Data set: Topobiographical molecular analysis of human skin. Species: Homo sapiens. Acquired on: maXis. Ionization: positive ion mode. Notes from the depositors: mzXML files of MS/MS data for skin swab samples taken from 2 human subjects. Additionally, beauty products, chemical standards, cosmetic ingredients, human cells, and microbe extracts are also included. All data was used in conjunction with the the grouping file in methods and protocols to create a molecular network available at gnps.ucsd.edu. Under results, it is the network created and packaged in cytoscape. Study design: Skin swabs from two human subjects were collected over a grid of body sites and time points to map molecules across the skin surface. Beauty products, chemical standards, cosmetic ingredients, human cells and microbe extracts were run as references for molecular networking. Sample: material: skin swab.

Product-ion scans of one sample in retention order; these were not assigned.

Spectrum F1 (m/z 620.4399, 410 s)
|| MZ || INTENSITY ||
|| 620.440 || 100 ||
|| 617.486 || 9 ||
|| 600.461 || 5 ||
|| 418.255 || 4 ||
|| 149.059 || 4 ||
|| 267.156 || 4 ||
|| 618.489 || 4 ||
|| 616.477 || 3 ||
|| 463.536 || 3 ||
|| 225.124 || 3 ||
|| 150.064 || 3 ||
|| 157.090 || 3 ||
|| 298.173 || 3 ||
|| 335.216 || 3 ||
|| 445.195 || 3 ||
|| 161.130 || 3 ||
|| 320.867 || 3 ||
|| 612.409 || 3 ||
|| 105.033 || 3 ||
|| 123.078 || 3 ||
|| 125.134 || 3 ||
|| 133.082 || 3 ||
|| 215.177 || 3 ||
|| 259.200 || 3 ||
|| 416.222 || 3 ||
|| 441.340 || 3 ||
|| 522.327 || 3 ||
|| 603.394 || 3 ||
|| 121.066 || 3 ||
|| 145.127 || 3 ||
|| 239.122 || 3 ||
|| 261.098 || 3 ||
|| 436.323 || 3 ||
|| 543.317 || 3 ||
|| 553.406 || 3 ||
|| 597.426 || 3 ||

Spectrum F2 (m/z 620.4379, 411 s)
|| MZ || INTENSITY ||
|| 620.440 || 100 ||
|| 149.057 || 14 ||
|| 337.099 || 9 ||
|| 600.464 || 8 ||
|| 281.136 || 8 ||
|| 431.269 || 6 ||
|| 617.490 || 5 ||
|| 163.075 || 5 ||
|| 318.709 || 5 ||
|| 603.731 || 5 ||
|| 254.170 || 5 ||
|| 349.782 || 5 ||
|| 105.032 || 4 ||
|| 119.079 || 4 ||
|| 214.114 || 4 ||
|| 297.203 || 4 ||
|| 335.212 || 4 ||
|| 576.307 || 4 ||
|| 103.053 || 4 ||
|| 315.146 || 4 ||
|| 133.082 || 4 ||
|| 476.331 || 4 ||
|| 483.247 || 4 ||
|| 505.382 || 4 ||
|| 545.349 || 4 ||
|| 602.437 || 4 ||
|| 106.035 || 4 ||
|| 252.127 || 4 ||
|| 275.233 || 4 ||
|| 291.181 || 4 ||
|| 360.319 || 4 ||
|| 479.304 || 4 ||
|| 544.332 || 4 ||
|| 616.482 || 4 ||
|| 618.353 || 4 ||
|| 135.085 || 4 ||

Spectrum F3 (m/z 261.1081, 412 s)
|| MZ || INTENSITY ||
|| 261.108 || 100 ||
|| 207.138 || 15 ||
|| 139.110 || 8 ||
|| 101.058 || 7 ||
|| 153.092 || 7 ||
|| 259.097 || 7 ||
|| 137.142 || 5 ||
|| 231.223 || 5 ||
|| 134.953 || 5 ||
|| 168.984 || 5 ||
|| 227.156 || 4 ||

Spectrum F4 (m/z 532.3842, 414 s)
|| MZ || INTENSITY ||
|| 532.389 || 100 ||
|| 337.111 || 18 ||
|| 530.354 || 15 ||
|| 513.412 || 13 ||
|| 373.715 || 10 ||
|| 189.161 || 10 ||
|| 283.187 || 8 ||
|| 161.131 || 8 ||
|| 223.195 || 8 ||
|| 99.048 || 7 ||
|| 243.201 || 7 ||
|| 267.160 || 7 ||
|| 276.237 || 7 ||
|| 293.091 || 7 ||
|| 208.098 || 7 ||
|| 209.114 || 7 ||
|| 253.208 || 7 ||
|| 315.121 || 7 ||
|| 451.270 || 7 ||
|| 530.450 || 7 ||
|| 131.088 || 6 ||
|| 243.111 || 6 ||
|| 335.300 || 6 ||
|| 377.221 || 6 ||
|| 133.062 || 6 ||
|| 230.124 || 6 ||
|| 287.182 || 6 ||
|| 307.355 || 6 ||
|| 135.088 || 6 ||
|| 236.156 || 6 ||
|| 241.153 || 6 ||
|| 295.202 || 6 ||
|| 330.215 || 6 ||
|| 365.224 || 6 ||
|| 433.296 || 6 ||
|| 471.385 || 6 ||

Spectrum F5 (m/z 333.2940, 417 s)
|| MZ || INTENSITY ||
|| 149.059 || 100 ||
|| 105.033 || 30 ||
|| 151.096 || 20 ||
|| 133.084 || 9 ||
|| 150.063 || 6 ||
|| 233.095 || 5 ||
|| 110.976 || 4 ||
|| 85.991 || 4 ||
|| 143.054 || 4 ||
|| 111.981 || 4 ||
|| 203.889 || 4 ||
|| 107.065 || 4 ||
|| 148.980 || 4 ||
|| 152.100 || 4 ||
|| 179.097 || 4 ||
|| 219.177 || 4 ||
|| 328.134 || 4 ||
|| 153.097 || 3 ||
|| 155.108 || 3 ||
|| 261.256 || 3 ||
|| 106.036 || 3 ||

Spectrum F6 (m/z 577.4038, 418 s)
|| MZ || INTENSITY ||
|| 575.412 || 100 ||
|| 397.344 || 78 ||
|| 398.351 || 39 ||
|| 337.103 || 31 ||
|| 415.359 || 29 ||
|| 577.408 || 21 ||
|| 261.107 || 15 ||
|| 365.132 || 12 ||
|| 416.357 || 10 ||
|| 201.125 || 8 ||
|| 338.106 || 8 ||
|| 495.370 || 8 ||
|| 562.392 || 8 ||
|| 267.153 || 8 ||
|| 383.330 || 8 ||
|| 211.147 || 7 ||
|| 399.354 || 7 ||
|| 501.304 || 6 ||
|| 403.240 || 5 ||
|| 423.223 || 5 ||
|| 299.284 || 5 ||
|| 223.132 || 5 ||
|| 367.133 || 5 ||
|| 244.188 || 5 ||
|| 245.186 || 5 ||
|| 477.803 || 5 ||
|| 109.066 || 5 ||
|| 121.101 || 5 ||
|| 131.087 || 5 ||
|| 133.098 || 5 ||
|| 142.074 || 5 ||
|| 237.113 || 5 ||
|| 243.173 || 5 ||
|| 303.190 || 5 ||
|| 405.018 || 5 ||
|| 171.123 || 4 ||

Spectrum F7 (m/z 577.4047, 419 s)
|| MZ || INTENSITY ||
|| 397.347 || 100 ||
|| 575.410 || 94 ||
|| 398.348 || 47 ||
|| 337.103 || 43 ||
|| 365.133 || 29 ||
|| 415.361 || 25 ||
|| 261.108 || 16 ||
|| 577.404 || 13 ||
|| 133.100 || 12 ||
|| 285.170 || 10 ||
|| 416.353 || 10 ||
|| 366.132 || 9 ||
|| 265.143 || 8 ||
|| 338.108 || 8 ||
|| 107.047 || 8 ||
|| 189.126 || 7 ||
|| 269.250 || 7 ||
|| 496.372 || 7 ||
|| 437.198 || 7 ||
|| 94.074 || 7 ||
|| 95.089 || 7 ||
|| 107.081 || 7 ||
|| 156.088 || 7 ||
|| 182.116 || 7 ||
|| 253.160 || 7 ||
|| 417.232 || 7 ||
|| 525.166 || 7 ||
|| 559.385 || 7 ||
|| 127.042 || 6 ||
|| 478.308 || 6 ||
|| 111.112 || 6 ||
|| 147.086 || 6 ||
|| 149.060 || 6 ||
|| 225.115 || 6 ||
|| 225.141 || 6 ||
|| 255.240 || 6 ||

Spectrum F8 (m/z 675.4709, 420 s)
|| MZ || INTENSITY ||
|| 365.135 || 100 ||
|| 337.104 || 45 ||
|| 675.474 || 41 ||
|| 366.138 || 14 ||
|| 149.057 || 11 ||
|| 673.451 || 9 ||
|| 343.150 || 8 ||
|| 163.074 || 7 ||
|| 277.205 || 7 ||
|| 672.472 || 6 ||
|| 134.087 || 6 ||
|| 315.123 || 6 ||
|| 666.957 || 6 ||
|| 361.197 || 6 ||
|| 344.154 || 5 ||
|| 470.328 || 5 ||
|| 637.429 || 5 ||
|| 338.106 || 5 ||
|| 225.165 || 5 ||
|| 471.354 || 5 ||
|| 311.232 || 5 ||
|| 659.457 || 5 ||
|| 217.156 || 4 ||
|| 483.303 || 4 ||
|| 621.446 || 4 ||
|| 185.095 || 4 ||
|| 661.383 || 4 ||
|| 157.102 || 4 ||
|| 183.083 || 4 ||
|| 206.117 || 4 ||
|| 255.201 || 4 ||
|| 259.209 || 4 ||
|| 127.073 || 4 ||
|| 133.085 || 4 ||
|| 184.074 || 4 ||
|| 205.119 || 4 ||

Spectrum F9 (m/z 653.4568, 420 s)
|| MZ || INTENSITY ||
|| 337.104 || 100 ||
|| 653.461 || 68 ||
|| 338.107 || 26 ||
|| 133.086 || 11 ||
|| 163.072 || 10 ||
|| 645.451 || 9 ||
|| 365.136 || 9 ||
|| 102.066 || 8 ||
|| 339.111 || 8 ||
|| 483.374 || 8 ||
|| 637.415 || 7 ||
|| 645.955 || 7 ||
|| 651.485 || 7 ||
|| 289.160 || 6 ||
|| 387.229 || 6 ||
|| 484.379 || 6 ||
|| 651.408 || 6 ||
|| 139.077 || 6 ||
|| 134.088 || 6 ||
|| 164.104 || 6 ||
|| 239.146 || 6 ||
|| 129.056 || 5 ||
|| 125.096 || 5 ||
|| 497.342 || 5 ||
|| 644.948 || 5 ||
|| 650.426 || 5 ||
|| 182.083 || 5 ||
|| 144.076 || 4 ||
|| 151.093 || 4 ||
|| 213.148 || 4 ||
|| 443.294 || 4 ||
|| 636.434 || 4 ||
|| 146.091 || 4 ||
|| 161.130 || 4 ||
|| 239.236 || 4 ||
|| 291.211 || 4 ||

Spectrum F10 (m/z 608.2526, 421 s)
|| MZ || INTENSITY ||
|| 163.074 || 100 ||
|| 105.032 || 63 ||
|| 164.079 || 20 ||
|| 445.366 || 10 ||
|| 221.115 || 9 ||
|| 446.364 || 8 ||
|| 395.366 || 7 ||
|| 106.038 || 6 ||
|| 605.387 || 6 ||
|| 267.152 || 6 ||
|| 411.363 || 6 ||
|| 366.139 || 5 ||
|| 427.176 || 4 ||
|| 260.167 || 4 ||
|| 528.391 || 4 ||
|| 183.136 || 4 ||
|| 271.168 || 4 ||
|| 279.109 || 4 ||
|| 321.226 || 4 ||
|| 428.172 || 4 ||
|| 589.432 || 4 ||
|| 145.105 || 4 ||
|| 207.111 || 4 ||
|| 249.218 || 4 ||
|| 261.111 || 4 ||
|| 265.138 || 4 ||
|| 274.168 || 4 ||
|| 604.878 || 4 ||
|| 200.203 || 4 ||
|| 279.235 || 4 ||
|| 369.166 || 4 ||
|| 374.264 || 4 ||
|| 423.280 || 4 ||
|| 606.406 || 4 ||
|| 109.101 || 3 ||
|| 159.072 || 3 ||

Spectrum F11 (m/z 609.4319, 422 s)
|| MZ || INTENSITY ||
|| 609.437 || 100 ||
|| 395.367 || 54 ||
|| 163.074 || 39 ||
|| 396.367 || 18 ||
|| 133.085 || 16 ||
|| 221.116 || 13 ||
|| 600.915 || 11 ||
|| 601.424 || 11 ||
|| 105.033 || 10 ||
|| 411.361 || 7 ||
|| 369.132 || 7 ||
|| 164.074 || 7 ||
|| 397.373 || 6 ||
|| 578.925 || 6 ||
|| 267.159 || 6 ||
|| 177.111 || 5 ||
|| 365.131 || 4 ||
|| 145.101 || 4 ||
|| 247.236 || 4 ||
|| 412.361 || 4 ||
|| 429.375 || 4 ||
|| 134.086 || 4 ||
|| 222.122 || 4 ||
|| 603.388 || 4 ||
|| 159.111 || 4 ||
|| 215.181 || 4 ||
|| 413.366 || 4 ||
|| 575.425 || 4 ||
|| 373.162 || 3 ||
|| 607.401 || 3 ||
|| 393.356 || 3 ||
|| 447.382 || 3 ||
|| 124.082 || 3 ||
|| 178.169 || 3 ||
|| 267.118 || 3 ||
|| 275.181 || 3 ||

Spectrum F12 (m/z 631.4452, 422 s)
|| MZ || INTENSITY ||
|| 629.235 || 100 ||
|| 409.125 || 19 ||
|| 261.108 || 19 ||
|| 507.196 || 7 ||
|| 631.446 || 7 ||
|| 243.099 || 4 ||
|| 508.204 || 4 ||
|| 410.128 || 4 ||
|| 262.114 || 4 ||
